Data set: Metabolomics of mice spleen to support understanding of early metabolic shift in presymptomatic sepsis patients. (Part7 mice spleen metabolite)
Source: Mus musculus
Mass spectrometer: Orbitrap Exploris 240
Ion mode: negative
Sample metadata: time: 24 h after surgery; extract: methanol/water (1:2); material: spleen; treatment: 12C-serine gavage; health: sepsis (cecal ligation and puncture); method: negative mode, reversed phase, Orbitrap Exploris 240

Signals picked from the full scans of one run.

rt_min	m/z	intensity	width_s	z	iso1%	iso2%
1.28	185.057	5.5e4	4	-	-	-
1.28	272.062	5.3e4	4	-	-	-
1.29	308.099	4.5e5	3	1	14	-
1.29	244.877	3.0e5	4	-	-	-
1.29	246.874	2.1e5	4	-	-	-
1.29	155.874	1.9e5	4	-	-	-
1.29	157.845	1.9e5	3	-	-	-
1.29	157.872	1.4e5	4	-	-	-
1.29	159.842	1.2e5	3	-	-	-
1.29	256.050	8.2e4	5	-	-	-
1.29	301.163	5.4e4	2	-	-	-
1.30	303.921	4.5e5	3	-	-	-
1.30	164.836	3.8e5	4	-	-	-
1.30	197.808	3.0e5	3	-	-	-
1.30	305.918	2.7e5	3	-	-	-
1.30	267.944	2.5e5	3	-	-	-
1.30	195.811	2.4e5	4	-	-	-
1.30	272.055	1.9e5	3	-	-	-
1.30	199.805	1.5e5	3	-	-	-
1.30	207.837	1.5e5	3	-	-	-
1.30	205.840	1.4e5	3	-	-	-
1.30	339.898	9.8e4	3	-	-	-
1.30	269.942	8.9e4	3	-	-	-
1.30	350.071	8.8e4	3	-	-	-
1.30	234.056	8.5e4	3	-	-	-
1.30	297.955	8.5e4	3	-	-	-
1.30	185.845	7.7e4	3	-	-	-
1.30	174.089	7.5e4	4	-	-	-
1.30	236.078	7.5e4	3	-	-	-
1.30	341.895	7.4e4	3	-	-	-
1.30	293.013	7.2e4	3	-	-	-
1.30	214.997	6.8e4	3	-	-	-
1.30	158.847	6.7e4	3	-	-	-
1.30	316.017	6.7e4	3	-	-	-
1.30	274.051	6.3e4	3	-	-	-
1.30	163.847	6.1e4	10	-	-	-
1.30	161.850	5.9e4	3	-	-	-
1.31	215.869	2.6e5	11	-	-	-
1.31	125.873	2.3e5	6	-	-	-
1.31	333.932	2.0e5	3	-	-	-
